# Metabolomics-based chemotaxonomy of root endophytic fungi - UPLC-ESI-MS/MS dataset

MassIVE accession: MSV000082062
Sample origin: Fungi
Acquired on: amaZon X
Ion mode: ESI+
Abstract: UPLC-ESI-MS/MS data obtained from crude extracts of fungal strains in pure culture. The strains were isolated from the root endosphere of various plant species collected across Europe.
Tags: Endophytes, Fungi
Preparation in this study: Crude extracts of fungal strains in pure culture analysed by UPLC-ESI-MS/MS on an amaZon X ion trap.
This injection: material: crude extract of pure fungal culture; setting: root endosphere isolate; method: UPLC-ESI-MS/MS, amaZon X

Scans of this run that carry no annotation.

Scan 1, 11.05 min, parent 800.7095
strong (>30%): 782.3168 783.2679 694.2622
medium (5-30%): 700.2786 695.2808 262.1429 539.1865 244.0803
weak (<5%): 540.1779 639.2476 701.3117 451.1925 521.2217 523.2152

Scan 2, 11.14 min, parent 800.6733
strong (>30%): 262.1355 782.2866 539.1539 700.2448 783.2443 244.1385
medium (5-30%): 278.1164 540.1865 263.0873 362.1149 701.2598 521.1473 538.7301 557.1257 523.0767 234.0787 795.5429 439.1505 694.2537 780.3066 797.3743 773.2684
weak (<5%): 524.1815 796.5026 798.5737 538.0198 505.1047 781.3141 558.2699 538.3527 688.3697 754.2853 719.4811 639.2620 370.0530 681.3038

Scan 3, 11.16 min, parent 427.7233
strong (>30%): 409.2589 410.2595
medium (5-30%): 285.1735 366.2044 303.2009 381.3220 408.2334 391.2277 339.2408 311.2578 241.1405 411.3028 392.2856
weak (<5%): 307.2155 383.1944 297.1953 245.1439 187.1766 269.1318 177.1492 175.0767 257.1521 365.1428 145.1510 411.0333 398.6508 243.1431 286.2054 321.2378 265.1522 259.2465 205.0303 329.1593 283.1309 302.2010 390.2344

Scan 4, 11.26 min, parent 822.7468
strong (>30%): 661.2454 804.3259 662.2332 805.3242 645.2413 384.1107
medium (5-30%): 561.1868 716.2494 764.3495 400.1479 663.2399 646.2429 402.1804 385.1309 545.1621 722.2477 717.2258 779.3882 401.2118 659.2678 820.3726 806.3011 765.2231 803.4109 802.4519 723.1989 801.9916 591.1631 792.1699
weak (<5%): 799.6971 643.2472 562.2322 266.0651 563.1361 565.1300 743.1207

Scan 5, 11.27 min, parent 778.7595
strong (>30%): 617.2297 618.1989
medium (5-30%): 356.1306 517.1839 384.1886 631.1992 518.2454 545.1554 357.1440 619.2404 706.2157 546.1799
weak (<5%): 370.1624 531.2340 445.1181 266.0823 358.1333 632.2673 374.1758 535.2136 385.1427

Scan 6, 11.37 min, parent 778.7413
strong (>30%): 617.1912 618.2127 356.1245
medium (5-30%): 517.2151 545.1757 631.2289 384.1508 619.2361 518.1893 776.3833 357.0629 385.2306 266.1146 759.2729 706.2867
weak (<5%): 760.2748 531.1732 546.1508 707.3185 371.1526 535.1495 632.1755 374.0675 758.2045 771.4035 731.1580 370.1491 532.2237 758.5389 302.1915 748.3551 519.2896 759.4756 559.2180 740.4035 660.4321

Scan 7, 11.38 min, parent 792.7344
strong (>30%): 631.2209 632.2007
medium (5-30%): 531.1923 559.2029 370.1617 645.2889 560.1675 384.1638 532.1608 633.2243 371.1571 646.2337 545.2611
weak (<5%): 266.0840 388.1994 549.2391 385.0957 284.1337 561.2075 513.2029 575.1974 533.3112 297.9962 721.2325

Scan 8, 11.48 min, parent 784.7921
strong (>30%): 262.1017 244.1087 523.2004
medium (5-30%): 541.1208 362.0841 263.1469 623.2238 756.2767 234.1299
weak (<5%): 524.1544 280.0190 495.1109 624.2158 245.1615 496.1717 441.2438 522.8635 755.8422 542.2292 540.6410 524.3020 494.7392 442.1932 767.2979

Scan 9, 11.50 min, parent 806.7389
strong (>30%): 645.2259 646.2029 384.1951
medium (5-30%): 545.2206 546.1752 385.1616 402.1705 647.2424
weak (<5%): 266.0872 547.1949 284.1303 563.2078 787.3652

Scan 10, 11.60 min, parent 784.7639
strong (>30%): 262.1124 244.1264
medium (5-30%): 523.2122 541.0276 362.1770 263.0792 234.0734 524.2499 756.3431 623.2147 542.1705 541.2670
weak (<5%): 495.0800 494.8705 757.2378 245.1462 280.0652 363.2635 441.2103 540.5924 766.3422 505.1951

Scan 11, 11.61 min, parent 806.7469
strong (>30%): 645.2513 646.2304 384.1626
medium (5-30%): 545.1866 385.1761 546.2555 647.2610 266.0879
weak (<5%): 386.1653 284.0827 547.1932 267.1774 787.3936 563.2351

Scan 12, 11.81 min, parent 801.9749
strong (>30%): 784.3506 785.2856
weak (<5%): 646.2535 385.2294 384.1589

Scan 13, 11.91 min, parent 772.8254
strong (>30%): 611.2764 612.2505 645.2477 384.1513
medium (5-30%): 646.2796 511.1857 350.1576 385.1577 613.2000 512.2349 545.1537 647.2005 351.2015 266.1099
weak (<5%): 402.1631 546.2352 284.1728 368.1827 267.0313 513.1964 403.1496 232.1716 369.2450 730.0792 529.2336

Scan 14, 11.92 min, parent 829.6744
strong (>30%): 784.3446 785.3059
medium (5-30%): 262.1089 244.1140 541.2064
weak (<5%): 542.1475 540.8355 523.1694 756.4120 623.1824

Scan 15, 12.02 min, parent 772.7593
strong (>30%): 611.2713 612.2578 645.2077 384.1422
medium (5-30%): 511.2378 385.1720 646.2142 350.1356 512.2734 613.2018 545.2123 647.2225 547.2380 266.0988
weak (<5%): 754.2522 402.1456 546.2283 351.1976 614.2309 386.2203 284.1114 539.1468

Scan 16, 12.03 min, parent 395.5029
strong (>30%): 311.1856 377.3203 269.2010 293.1824
medium (5-30%): 307.2245 312.1896 378.2803 251.1929 325.2321 271.1860 241.2106 253.1405 270.2709 379.3452 294.2081 297.2143 337.2324 199.1518 335.2524 321.2372 336.2168 283.1917
weak (<5%): 265.2092 313.2117 252.1340 367.2647 211.0891 308.1946 272.1619 215.1345 243.2400 376.3172 197.1586 209.1341 298.1157 125.0425

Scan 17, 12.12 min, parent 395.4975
strong (>30%): 311.2114 377.2751 269.2028 293.2190
medium (5-30%): 251.1522 378.2933 307.2302 312.1816 335.2487 252.1463 297.2299 325.2108 294.2868 241.1065 271.2192 321.2347 283.2177 253.1667
weak (<5%): 237.1429 313.2388 270.2370 308.2000 211.1660 227.1091 213.1170 337.3166 265.1562 254.1609 339.2908 255.2109 215.1547 201.0675 223.2299 376.2511 299.1264 209.1595

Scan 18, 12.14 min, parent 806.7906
strong (>30%): 645.2593 646.2377 384.1725 545.2273
medium (5-30%): 385.1618 546.1997 647.2372 402.1425 266.1000
weak (<5%): 804.3909 284.1058 386.1678 547.1796

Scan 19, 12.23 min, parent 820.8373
strong (>30%): 659.2554 660.2568 398.1722
medium (5-30%): 661.2246 559.2148 560.2618 384.1906 399.2162 561.1340 545.1704 801.3740
weak (<5%): 400.0984 546.0867 402.1669 818.5765 802.2460 802.9564 385.2509 280.1579 416.1904 706.3335

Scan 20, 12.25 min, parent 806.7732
strong (>30%): 645.2634 646.2466 384.1496
medium (5-30%): 545.2185 385.1572 546.2175 647.2551 804.4118 266.0786
weak (<5%): 547.2002 402.1901 386.2105 284.0638

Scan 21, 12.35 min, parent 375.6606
strong (>30%): 249.1415 250.1454 251.1450
medium (5-30%): 225.1258 223.1495 209.0962 305.1905 157.0997 263.1608 295.2649 277.1731 183.1625 360.3192 235.1490 195.0768 252.1501 207.0969
weak (<5%): 293.1212 291.1204 221.1476 224.1347 292.1729 197.0558 347.2747 319.1915 210.0950 177.1270 237.1230 236.1869 211.0414 219.0303 169.0952 158.1414 226.2237 193.0511 208.1562

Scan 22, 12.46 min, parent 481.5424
strong (>30%): 355.1986
medium (5-30%): 357.2070 356.2180 465.2483 435.2941 371.2244 463.1756 407.2065 409.1307
weak (<5%): 434.1978 437.2962 283.1367 310.0977 439.2491 436.1906 451.2440 464.2623 239.1821

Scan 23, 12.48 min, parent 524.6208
strong (>30%): 313.2574 359.1920 360.2216 479.2809
medium (5-30%): 359.6942 492.2166 506.2033 327.1366 493.1701 508.2896 507.1928 505.2890 360.7159 494.2069 480.2096 479.0079 482.0123 504.9402 357.6761 485.0678 314.3239 481.2306 331.2557 477.2014 490.4410 435.2250 463.2329 483.1232 439.1661 514.2094 395.2881 452.1347 387.1637 328.1639 213.0401 386.2983

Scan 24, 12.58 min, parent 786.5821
strong (>30%): 625.2700 262.1229 244.1233 626.2689 384.1482 781.4496 645.2446 525.2877
medium (5-30%): 541.1855 364.2324 646.2396 523.1943 263.1312 782.3931 768.5366 781.9332 385.1398 623.3014 766.2611 266.1041 767.3288 362.1868 783.5159 526.2452 756.4523 365.2166 355.1510 542.1317 540.9056 356.2468 784.3488 410.2522 738.8877 540.2692 399.1515 495.1533

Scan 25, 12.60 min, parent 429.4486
strong (>30%): 411.2765 412.2771 383.3303 287.1705
medium (5-30%): 393.3033 384.2904 285.2043 303.1875 410.3252 288.1547 365.2549 305.2115 241.2101 269.2179 394.3407 375.2811
weak (<5%): 317.2415 413.2243 341.2582 386.9367 231.1863 239.1363 327.2011 315.1497 313.2245 306.0880 259.1263 323.1932 267.2232 342.1754 295.2039 257.2429 385.0377 388.1386 299.1223 296.2450

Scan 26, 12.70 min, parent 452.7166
strong (>30%): 312.3466
medium (5-30%): 313.3841 310.3647 184.2223
weak (<5%): 173.1692

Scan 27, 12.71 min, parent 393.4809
strong (>30%): 375.2917 267.1598
medium (5-30%): 376.2616 268.1511 309.1588 249.1691 227.1927 291.2352 305.2279 377.2368 239.1327
weak (<5%): 323.1335 251.1311 310.2112 293.1869 281.1934 209.0734 215.0963 335.1138 253.1330 349.1868 311.1108 277.2404 295.2640 223.0838 337.2377 269.1446

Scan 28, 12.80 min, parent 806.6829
strong (>30%): 645.2637 646.2683 384.1647 545.1886
medium (5-30%): 385.1255 546.2340 647.2286 725.3597 266.1045
weak (<5%): 386.1924 284.0625 804.9877 804.5268 786.3054 724.9821 402.2454

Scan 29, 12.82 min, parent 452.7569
strong (>30%): 312.3655 413.2227 435.2542
medium (5-30%): 313.3837 411.1984 433.2986 310.3495 309.1236 325.1497 410.2195 431.7911 434.3668 432.3531 432.6555 417.4115 375.2918 295.1504 244.2270 311.1411 393.3037 436.1632
weak (<5%): 431.4017 405.3006 238.1648 281.1824 187.0068 212.1761 433.5277 430.9316 272.2593 249.1612 432.9299 408.2540 255.0607 172.1583 450.2769

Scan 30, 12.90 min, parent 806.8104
strong (>30%): 645.2329 646.2719 384.1527
medium (5-30%): 545.2076 385.1610 647.2746 546.1747 266.1626
weak (<5%): 402.2104 547.2905 725.2974 563.2963 284.0175 267.1584

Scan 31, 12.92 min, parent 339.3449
strong (>30%): 321.3015 303.2802
medium (5-30%): 241.2487 322.3349 269.2595 255.2394 213.1546 227.1619 304.3359 171.1687 199.1422 237.1721
weak (<5%): 283.2291 185.1835 177.2006 223.1885 297.1954 195.1647 191.2226 167.1290 139.1386 157.1202 265.1813 233.1775 268.0979 209.1436 210.9223 219.2355 149.1229 205.2051

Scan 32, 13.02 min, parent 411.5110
strong (>30%): 393.2985 394.2913
medium (5-30%): 191.0997 215.1281 175.0960 231.1192 267.1458 213.0938 173.1567
weak (<5%): 395.2949 269.1307 323.2369 192.1321 176.1568

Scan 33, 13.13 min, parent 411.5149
strong (>30%): 393.3004
medium (5-30%): 394.2769 191.0895 327.1647 267.1603 375.2658 285.1879 365.2966 215.1130 287.1698 309.1793 269.1790 323.1886 281.2156
weak (<5%): 291.1580 341.1129 295.2093 231.0790 175.1183 213.1225 313.1612 253.1254 249.1932 341.2613 159.1079 392.4534 270.1292 395.1527 227.0736 125.1434 337.2262 173.0961 211.1735 185.1852

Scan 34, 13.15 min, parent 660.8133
strong (>30%): 380.3197 381.3452
medium (5-30%): 549.3096 336.1422 641.3901 643.3140 449.2970 644.3997 614.2814 411.1116 593.2222 642.2339
weak (<5%): 640.9891 614.9913 528.2084 599.2874 616.3052 335.1893 629.0984 642.5468 490.4119 529.0685 551.3101 618.3543 379.3381 461.4581 579.2635 489.3285 345.1468 313.1889 612.9541 410.1835 623.6439 408.0798 375.3328 659.1482

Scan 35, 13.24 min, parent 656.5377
strong (>30%): 410.1716 408.1867
medium (5-30%): 411.1425 538.1390 409.1974 539.1789
weak (<5%): 424.1882 640.3822 552.1842 352.1426 378.2344 381.1481 382.1862

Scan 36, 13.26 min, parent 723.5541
strong (>30%): 721.4695 581.3500
medium (5-30%): 705.3228 719.4401 410.2235 704.2598 703.3019 457.2437 703.0931 706.3831 397.2734 637.3013 663.3925 543.4338 704.5776 705.1180 582.4258 693.2391 339.1883 685.3099 544.2748 458.3631 599.2772 661.3641 678.2711 665.4460 692.3749 583.2280 542.3515 611.2643 625.5338 619.2419 466.2722 628.5224 680.3648 363.1497

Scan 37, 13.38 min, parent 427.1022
strong (>30%): 409.2719 285.1768 267.1649 391.3172 410.2430
medium (5-30%): 407.2956 289.1927 381.3067 408.2574 373.2343 383.2230 303.1469 307.1815 283.2348 325.1557 327.1859 392.2467 321.2299 301.1554 339.1826 269.1623 268.1523 363.2413 265.2343 251.1416 365.1573
weak (<5%): 201.1223 309.2003 191.1755 286.2213 299.2217 199.1682 293.1769 271.2166 291.1018 173.1141

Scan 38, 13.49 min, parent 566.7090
strong (>30%): 387.2383 341.3171 388.2135 387.7410 388.7045
medium (5-30%): 342.3024 389.1733 509.1881 507.2281 415.1498 385.7458 359.2372 417.1924
weak (<5%): 360.8175 433.2343 490.2316 255.0520 489.1945

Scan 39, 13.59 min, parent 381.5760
strong (>30%): 339.0895 363.3488
medium (5-30%): 362.2081 350.0219 364.4270 359.1559 142.1156 362.8041 337.9597 297.2209 214.9641 363.1544 332.7094 298.2403 360.9035 339.2812 268.2093 365.9590 355.1162 360.6780

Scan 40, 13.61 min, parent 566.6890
strong (>30%): 387.2351 341.2691 388.2228 387.7466
medium (5-30%): 551.3081 388.6867 342.3082 389.1848 415.3127 507.2645 386.2472 547.4287
weak (<5%): 359.1414 489.1642 508.1850 510.9968 267.2711 397.1964 550.2979 312.2044 549.1985 433.3853 485.2438 509.0992 397.0197 532.4061 313.2474 345.0219 542.5531 311.2723 474.7094 281.2424 494.2261 386.7126 416.1482 225.0471
